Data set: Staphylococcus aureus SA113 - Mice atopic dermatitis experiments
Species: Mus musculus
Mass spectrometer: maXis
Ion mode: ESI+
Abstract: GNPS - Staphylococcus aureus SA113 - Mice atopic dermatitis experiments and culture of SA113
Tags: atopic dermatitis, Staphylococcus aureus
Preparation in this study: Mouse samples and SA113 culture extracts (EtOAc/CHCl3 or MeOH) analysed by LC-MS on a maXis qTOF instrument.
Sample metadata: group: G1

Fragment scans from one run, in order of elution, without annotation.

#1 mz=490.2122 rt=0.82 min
m/z	I(rel)
203.102	100
490.214	81
274.142	36
204.112	23
203.074	22
189.083	16
217.091	14
226.142	14
350.939	11
166.044	10
120.083	10
455.188	10
323.988	10
472.207	10
292.137	9
275.115	9
234.032	8
250.152	8
451.230	8
257.074	8
385.177	7
377.083	7

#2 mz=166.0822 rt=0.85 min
m/z	I(rel)
166.085	100
120.080	86
121.083	7
149.060	5

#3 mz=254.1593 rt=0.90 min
m/z	I(rel)
254.157	100
195.111	25
238.111	4
194.123	4
219.204	4
227.117	3
135.113	3
197.080	3
153.113	3
180.148	3
207.059	3
237.142	3
98.062	2
167.112	2
109.099	2
165.098	2
122.100	2
167.070	2
162.129	2
192.988	2
177.160	1
237.222	1

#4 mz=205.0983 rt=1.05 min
m/z	I(rel)
188.071	100
205.100	24
146.061	14
144.083	7
188.038	7
187.093	6
186.961	5
189.070	5
171.106	4
109.049	4
101.060	4
144.028	4
119.965	3
190.074	3
203.144	3
169.077	3
189.144	3
189.232	3
188.946	2

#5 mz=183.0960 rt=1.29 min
m/z	I(rel)
183.098	100
159.970	33
116.068	16
86.093	11
167.075	8
138.045	7
140.952	6
113.960	6
165.090	6
165.056	5
119.087	5
155.071	5
166.049	4
110.058	4
90.945	3
110.074	3
161.207	2
152.825	2

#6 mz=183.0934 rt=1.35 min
m/z	I(rel)
159.965	100
165.090	58
156.078	34
179.012	28
119.071	25
121.057	25
145.105	24
99.952	23
140.043	23
108.033	22
86.097	22
97.923	22
146.930	16
141.955	15
160.036	13

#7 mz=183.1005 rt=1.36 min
m/z	I(rel)
183.098	100
141.960	17
159.968	17
170.044	6
112.953	5
124.035	5
165.051	5
178.138	4
133.945	4
158.979	4
84.957	3
161.015	3

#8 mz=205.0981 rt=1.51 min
m/z	I(rel)
188.068	100
205.099	43
146.059	17
188.040	7
144.080	7
189.074	6
159.092	5
170.087	5
187.102	4
189.016	4
169.085	4
141.096	4
160.090	4
116.051	3
165.049	3

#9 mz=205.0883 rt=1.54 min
m/z	I(rel)
188.070	100
189.075	13
146.058	8
144.080	6
188.106	4
187.100	3
159.090	3
178.053	3
170.086	2
189.108	2
190.072	2

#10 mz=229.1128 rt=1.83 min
m/z	I(rel)
183.112	100
86.095	25
201.120	21
118.077	17
209.049	16
171.103	16
185.162	15
193.114	15
184.118	13
158.125	12
211.068	11
211.142	11
213.121	10
116.068	9
212.102	9
211.102	8
125.056	8
195.066	7

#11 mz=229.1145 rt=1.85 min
m/z	I(rel)
229.117	100
116.073	23
211.105	21
183.107	20
118.089	18
184.118	14
140.069	8
111.043	8
151.111	8
149.064	7
84.042	7
204.968	7
109.073	6
166.957	6
130.960	5
185.120	5
123.048	5
212.099	5
174.125	4
119.082	4
153.047	2

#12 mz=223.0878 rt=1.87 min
m/z	I(rel)
105.030	100
138.093	99
115.085	87
111.006	83
205.036	73
219.013	72
207.038	62
173.133	59
130.049	55
177.058	53
205.059	45
189.015	42
162.973	32
205.121	31

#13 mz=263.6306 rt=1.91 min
m/z	I(rel)
227.115	100
84.043	32
110.070	25
102.053	25
169.059	24
210.102	23
251.150	19
166.062	15
228.114	15
157.133	15
209.101	13
113.072	10
122.075	8
229.112	8
127.161	7
227.058	7
87.101	7
198.949	7
90.062	6
90.044	6
188.956	6
143.103	6

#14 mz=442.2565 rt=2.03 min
m/z	I(rel)
230.112	100
244.125	70
245.132	10
147.078	7
167.071	5
324.145	5
277.110	4
213.077	4
134.067	4
209.107	4
183.104	4
231.125	4
231.107	3
317.090	3
188.063	3
173.122	3
198.107	3
396.127	3
225.085	3
244.072	3
213.130	3
271.107	3

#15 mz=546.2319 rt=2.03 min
m/z	I(rel)
203.104	100
546.234	20
204.103	20
245.081	14
215.136	13
271.111	10
217.081	10
187.012	7
298.141	6
227.065	6
246.132	5
348.080	5
153.101	5
302.176	5
302.134	5
325.160	5
212.915	5
252.105	5
304.168	4
231.116	4
427.279	4
441.198	4

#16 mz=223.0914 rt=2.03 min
m/z	I(rel)
223.092	100
173.131	19
174.128	12
141.052	7
130.047	6
219.057	6
182.081	6
123.080	5
84.044	5
184.095	5
207.102	5
201.121	5
213.072	4
166.112	2

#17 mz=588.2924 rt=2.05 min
m/z	I(rel)
402.195	100
285.118	63
588.290	54
187.108	40
202.080	26
188.112	21
303.129	21
403.195	18
268.092	16
385.197	13
384.197	11
155.105	10
283.105	10
185.054	10
560.159	9
189.112	9
303.094	9
316.075	9
411.113	8
286.180	8
283.147	8
174.087	7

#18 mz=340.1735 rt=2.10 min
m/z	I(rel)
244.129	100
288.117	54
227.101	35
245.132	32
323.138	30
248.119	27
305.134	27
306.098	22
110.069	22
338.116	22
267.138	20
249.088	20
244.097	20
102.061	17
129.063	17
111.078	16
155.090	15
148.055	14
101.068	14
152.083	13
266.125	13
115.082	13

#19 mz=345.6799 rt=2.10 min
m/z	I(rel)
185.081	100
215.135	66
229.124	27
153.055	24
265.012	22
229.096	21
262.146	20
175.119	19
148.061	19
173.126	18
317.082	18
125.060	17
102.054	16
106.035	16
158.089	16
344.176	15
105.034	15
312.126	15
186.082	15
317.119	14
209.059	13
311.164	12

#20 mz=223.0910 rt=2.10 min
m/z	I(rel)
223.094	100
81.068	4
108.960	4
153.013	4
178.089	4
166.125	3
164.064	3
155.006	3
173.126	3
214.130	3
179.110	2
181.082	2

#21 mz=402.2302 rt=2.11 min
m/z	I(rel)
232.131	100
133.059	67
270.183	61
215.100	28
86.098	27
234.120	24
271.180	23
289.165	22
286.134	21
116.065	20
223.095	20
147.079	19
312.142	18
225.157	18
173.117	17
134.066	17
247.116	16
226.107	16
386.222	15
183.111	14
205.049	14
270.129	14

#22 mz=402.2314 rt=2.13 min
m/z	I(rel)
402.230	100
133.064	47
201.126	38
286.140	37
232.125	29
271.185	28
329.190	26
385.214	25
267.119	23
223.097	22
240.127	22
332.941	22
244.120	21
245.101	21
157.133	20
261.127	20
188.108	20
226.068	20
171.109	19
396.191	18
374.159	18
272.175	18

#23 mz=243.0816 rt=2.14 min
m/z	I(rel)
181.051	100
226.079	44
226.158	38
191.118	28
193.039	26
100.968	25
225.143	25
202.117	24
197.073	23
226.123	22
173.081	21
147.048	19
183.062	18
213.041	18
202.047	17
99.044	17
179.070	17
156.080	16
155.067	15
240.877	14
198.128	12
207.135	12

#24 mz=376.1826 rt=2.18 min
m/z	I(rel)
261.124	100
376.188	49
279.132	24
116.067	24
233.133	16
263.140	16
235.147	14
262.128	9
358.154	8
206.115	8
171.073	7
223.099	7
241.036	7
185.084	7
213.153	7
270.187	6
226.110	6
206.976	6
352.080	6
223.061	6
199.168	5
136.073	5

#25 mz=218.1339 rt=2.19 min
m/z	I(rel)
183.099	100
201.111	22
107.088	17
199.093	16
184.107	15
191.017	11
165.090	10
183.140	10
199.135	10
155.106	10
218.131	8
144.076	7
193.014	6
125.059	5
137.089	5
146.159	4
183.233	4
146.175	3

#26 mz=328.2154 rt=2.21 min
m/z	I(rel)
213.161	100
185.164	42
117.076	20
116.051	18
186.170	17
226.046	17
123.120	15
257.053	14
243.100	14
253.129	13
285.278	13
203.148	12
136.078	11
182.048	11
166.065	11
157.172	11
281.255	11
281.067	10
116.069	10
263.126	10
311.159	9
214.162	9

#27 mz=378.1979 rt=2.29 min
m/z	I(rel)
263.137	100
116.071	69
235.144	39
378.199	18
264.142	15
376.185	14
117.075	11
209.064	11
215.050	11
136.077	10
169.124	10
143.114	10
137.082	9
360.241	8
193.079	7
265.101	7
84.044	7
239.150	7
213.150	7
236.143	7
290.147	7
318.080	7

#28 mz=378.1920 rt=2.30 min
m/z	I(rel)
235.143	100
116.070	82
263.137	76
136.077	55
378.194	29
277.185	27
205.122	24
269.142	21
376.229	21
367.232	20
256.125	20
164.087	18
181.046	18
294.115	18
200.156	18
236.213	17
212.128	16
130.039	16
236.148	16
373.112	16
228.087	16
339.081	16

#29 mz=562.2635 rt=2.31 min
m/z	I(rel)
217.118	100
231.101	37
560.301	32
330.201	29
348.140	26
296.190	22
299.142	19
173.127	17
349.142	16
313.158	15
344.190	14
191.079	13
544.266	12
314.207	12
284.060	11
429.233	11
201.130	11
237.110	11
187.142	10
140.070	10
263.135	10
203.088	10

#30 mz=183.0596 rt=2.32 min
m/z	I(rel)
183.062	100
123.083	46
165.089	27
137.094	26
133.058	24
95.074	23
166.057	20
141.087	15
103.934	14
165.122	12
154.061	11
153.033	10
131.981	9
169.072	6

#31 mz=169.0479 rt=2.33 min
m/z	I(rel)
125.059	100
141.059	71
141.092	54
153.082	47
97.988	45
93.038	35
112.079	30
133.104	27
152.076	27
145.002	24

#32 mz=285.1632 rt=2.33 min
m/z	I(rel)
283.150	100
267.158	82
116.076	46
159.075	41
157.143	38
254.090	33
213.094	32
141.064	30
250.121	28
110.070	28
117.096	27
261.063	27
265.097	27
265.180	27
267.197	27
133.100	27
97.096	26
282.115	24
185.075	23
99.041	22
214.089	21
243.228	21

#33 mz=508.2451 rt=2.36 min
m/z	I(rel)
508.252	100
227.111	20
110.071	19
391.209	13
209.093	7
228.120	6
506.231	5
185.048	5
234.027	5
267.121	4
295.161	4
251.150	4
249.075	4
223.152	4
254.149	4
490.256	4
255.121	4
307.117	4
288.194	4
181.108	4
265.155	4
363.108	4

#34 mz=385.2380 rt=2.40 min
m/z	I(rel)
385.241	100
286.176	31
197.128	25
195.076	22
244.163	20
211.141	13
383.195	12
287.196	9
383.174	9
169.130	8
196.061	8
259.067	8
185.089	7
287.175	7
314.168	7
183.149	7
167.080	7
252.123	7
126.055	6
359.214	6
253.110	6
259.087	6

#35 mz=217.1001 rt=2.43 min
m/z	I(rel)
199.093	100
125.094	46
126.965	39
109.080	37
140.079	36
181.085	28
111.045	27
143.073	27
183.098	26
161.084	25
125.058	24
200.098	22
173.108	15

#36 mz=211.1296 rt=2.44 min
m/z	I(rel)
211.131	100
151.103	52
153.096	39
109.068	33
135.086	33
99.046	32
169.121	31
93.068	26
125.985	25
193.128	23
183.146	22
123.041	21
163.070	21
112.118	19
120.077	18
134.104	16
195.037	16
138.053	14
169.105	13
125.100	13
169.064	13
208.757	9

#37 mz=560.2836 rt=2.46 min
m/z	I(rel)
217.117	100
231.093	27
560.287	23
218.122	11
330.208	7
344.183	7
203.098	5
232.099	5
316.185	5
317.182	4
167.074	4
183.153	4
219.129	4
332.223	3
217.071	3
251.126	3
339.130	3
331.204	3
211.146	3
498.479	3
217.030	3
315.139	3

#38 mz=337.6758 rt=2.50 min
m/z	I(rel)
244.130	100
143.119	88
171.107	40
227.103	15
233.129	13
144.120	12
130.052	12
261.117	10
84.043	9
269.165	8
147.079	8
185.078	7
266.147	7
222.164	7
245.130	6
228.167	6
155.111	6
248.117	6
172.083	6
179.086	6
181.110	6
139.113	5

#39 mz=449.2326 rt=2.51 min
m/z	I(rel)
279.135	100
280.140	23
251.122	16
329.163	7
207.111	7
192.127	7
447.109	7
253.126	6
206.154	6
219.079	6
86.092	6
245.120	6
359.152	6
84.081	6
214.085	6
120.080	5
214.118	5
253.095	5
87.107	5
247.114	5
281.089	5
287.107	5

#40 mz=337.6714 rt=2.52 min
m/z	I(rel)
244.129	100
143.116	54
171.111	44
233.129	13
268.162	10
147.080	9
261.123	9
227.103	9
245.133	9
144.116	6
130.051	6
199.185	5
301.133	4
226.125	3
277.128	3
111.117	3
181.102	3
228.106	3
262.128	3
101.063	3
226.084	3
232.961	3

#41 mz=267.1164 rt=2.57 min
m/z	I(rel)
267.119	100
249.142	8
265.121	3
161.059	3
83.045	3
157.043	2
249.111	2
107.085	2
203.004	2
173.108	2
231.135	2
220.101	2
209.095	2
87.096	2
247.077	2
162.098	2
210.125	2
221.063	2
233.089	2
209.115	2
185.157	2
151.155	2

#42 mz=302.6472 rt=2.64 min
m/z	I(rel)
116.069	100
261.120	35
227.100	31
102.054	31
197.130	25
136.070	20
285.150	17
91.054	16
169.143	15
285.123	15
182.034	12
119.049	12
233.138	11
102.033	11
293.133	11
199.131	11
301.143	11
203.151	10
177.088	9
246.119	9
269.095	9
256.126	9

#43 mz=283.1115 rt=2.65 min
m/z	I(rel)
283.114	100
281.136	17
265.138	12
263.132	3
247.151	3
104.053	3
209.075	3
161.095	2
165.090	2
265.055	2
243.228	2
223.108	2
210.134	2
264.107	2
171.114	2
183.101	2
130.066	2
139.056	2
169.088	2
266.147	2
165.138	2
211.087	2

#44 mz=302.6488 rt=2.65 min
m/z	I(rel)
116.069	100
261.122	53
233.126	24
227.110	17
102.059	17
197.134	16
136.079	15
269.135	13
228.102	11
217.124	11
197.050	11
179.065	10
117.073	10
91.051	10
189.096	10
84.043	10
103.064	9
232.145	9
167.107	9
269.162	9
285.143	9
173.083	9

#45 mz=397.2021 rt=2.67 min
m/z	I(rel)
229.153	100
351.200	42
266.117	33
183.146	27
352.202	15
182.119	14
251.125	12
286.107	10
379.210	10
189.122	9
380.210	9
253.107	8
395.171	8
197.081	8
227.071	8
313.043	8
239.135	8
171.043	8
111.086	7
185.086	7
230.157	7
184.074	7

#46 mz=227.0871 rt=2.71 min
m/z	I(rel)
167.069	100
227.086	67
177.055	50
209.082	23
149.060	16
173.136	16
85.058	13
209.160	12
211.098	11
94.070	11
91.053	9
169.118	9
99.041	8
115.981	7
191.064	7
209.114	7
178.063	7
135.078	6
170.088	6
181.045	6
208.147	6
173.109	5

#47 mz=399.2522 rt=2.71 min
m/z	I(rel)
229.153	100
399.254	42
230.159	18
351.205	16
266.112	15
284.191	14
183.144	13
397.205	12
209.146	10
128.069	8
167.078	8
110.065	7
179.120	7
237.134	7
213.163	7
208.092	7
383.200	6
215.137	6
119.077	6
329.211	6
260.189	6
379.178	6

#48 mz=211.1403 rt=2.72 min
m/z	I(rel)
153.089	100
165.066	93
134.098	72
86.094	70
99.041	69
133.109	62
194.091	62
108.093	61
112.086	57
169.109	57
149.063	51
171.839	51
105.035	44
102.882	42
101.060	40
184.876	30
113.154	22
142.102	22

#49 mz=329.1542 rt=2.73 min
m/z	I(rel)
107.048	100
149.095	72
203.065	34
233.113	30
233.082	28
95.084	26
275.129	26
313.130	25
174.066	25
85.028	24
147.107	24
108.050	24
184.059	24
257.141	23
294.140	22
312.118	22
230.163	21
263.173	21
199.147	21
327.153	21
226.111	20
223.070	20

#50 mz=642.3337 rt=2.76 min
m/z	I(rel)
642.342	100
472.242	75
226.119	37
355.161	21
473.237	17
525.258	11
198.123	10
455.211	9
357.176	9
227.123	7
241.078	7
244.164	6
383.194	6
396.223	6
358.121	6
259.109	6
297.163	5
472.162	5
329.186	5
343.109	5
245.107	5
356.168	5

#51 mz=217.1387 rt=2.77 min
m/z	I(rel)
173.135	100
97.100	88
157.061	88
102.096	77
95.091	61
125.094	60
173.075	54
192.993	54
155.125	47
199.095	47
201.116	46
91.054	39
128.147	20
155.063	13
183.095	11

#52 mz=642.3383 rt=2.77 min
m/z	I(rel)
642.347	100
472.240	76
226.118	34
357.182	15
245.113	13
473.239	11
472.190	11
525.277	9
381.145	9
342.241	8
258.099	8
355.168	7
297.134	7
215.132	7
209.129	7
455.207	6
369.225	6
143.108	6
353.147	6
383.209	6
461.264	6
297.168	6

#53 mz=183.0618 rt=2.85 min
m/z	I(rel)
183.065	100
123.044	50
155.070	47
140.049	16
95.049	15
165.094	8
123.083	8
141.054	6
170.057	6
159.972	5
124.052	5
157.086	4
137.082	4
81.068	4
125.096	4
173.085	3
152.078	3
126.064	3
181.027	2
156.061	2

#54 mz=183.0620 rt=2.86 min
m/z	I(rel)
183.063	100
123.046	32
155.069	18
124.050	9
155.035	7
95.050	6
140.037	4
177.977	4
97.968	4
127.018	3
97.066	3
165.090	2
95.866	2

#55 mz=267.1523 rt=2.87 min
m/z	I(rel)
267.156	100
249.111	99
250.114	20
187.076	8
231.135	5
189.130	5
231.100	4
251.116	4
159.084	3
161.062	3
160.085	3
171.082	3
111.044	3
211.082	3
205.078	3
97.034	3
190.098	2
145.091	2
221.160	2
170.067	2
181.086	2
94.064	2

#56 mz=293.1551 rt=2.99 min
m/z	I(rel)
275.145	100
173.117	51
155.105	24
274.109	17
229.139	16
183.098	16
291.114	15
276.157	12
122.024	10
174.125	9
173.087	9
203.072	8
123.079	8
171.099	7
193.160	7
153.088	6
201.112	6
263.099	6
210.094	6
209.071	5
231.139	5
246.121	5

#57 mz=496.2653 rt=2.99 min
m/z	I(rel)
379.198	100
351.205	97
266.112	44
352.203	37
183.150	33
478.274	26
267.160	20
380.199	18
265.106	15
313.144	12
328.219	11
335.147	9
183.070	9
268.161	8
479.263	8
225.106	8
267.127	7
479.203	7
137.060	7
116.072	6
364.063	6
184.153	6

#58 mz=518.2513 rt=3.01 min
m/z	I(rel)
518.257	100
419.183	27
306.103	22
419.215	20
265.117	16
229.148	15
240.136	13
211.134	12
213.123	11
249.170	11
245.128	11
307.103	10
265.182	10
288.101	10
332.201	10
373.188	9
420.180	9
259.159	9
261.108	9
217.120	9
288.075	9
311.154	9

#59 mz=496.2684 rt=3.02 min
m/z	I(rel)
351.201	100
379.197	49
266.109	31
183.146	29
352.206	27
478.264	23
380.192	16
328.218	12
267.116	11
479.265	11
229.162	10
238.114	10
279.140	9
281.131	9
450.262	8
283.133	8
231.165	8
265.134	8
351.152	8
269.129	6
451.286	6
227.075	6

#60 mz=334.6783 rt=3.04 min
m/z	I(rel)
201.123	100
229.154	65
212.103	43
229.118	29
202.128	14
184.110	12
86.096	9
167.082	8
309.145	8
317.162	7
195.073	7
213.108	6
156.102	6
230.154	6
326.176	5
243.122	4
230.130	4
264.134	3
239.140	3
298.173	3
183.110	3
141.103	3

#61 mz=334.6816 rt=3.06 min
m/z	I(rel)
201.121	100
229.153	64
212.101	54
317.161	31
229.121	21
202.123	18
243.123	18
309.142	11
156.101	11
183.146	11
179.107	9
141.096	9
178.050	8
230.150	7
161.098	6
86.097	6
299.142	6
98.023	6
317.121	6
167.066	5
318.159	5
199.056	5

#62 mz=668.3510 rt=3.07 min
m/z	I(rel)
668.361	100
212.104	72
440.250	72
229.153	71
441.245	24
181.052	13
337.122	10
381.180	8
343.201	7
245.141	7
423.206	7
292.125	7
324.226	7
195.077	7
341.156	7
201.119	7
309.144	6
383.204	6
230.157	6
231.165	6
325.089	6
267.153	6

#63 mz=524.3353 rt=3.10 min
m/z	I(rel)
197.128	100
524.342	95
312.192	93
169.133	60
409.280	46
263.140	28
213.161	22
313.193	22
267.155	20
310.204	19
198.129	15
410.282	11
381.285	11
170.137	10
185.165	9
425.274	9
183.152	8
116.069	8
214.166	7
281.138	6
267.112	6
411.286	6
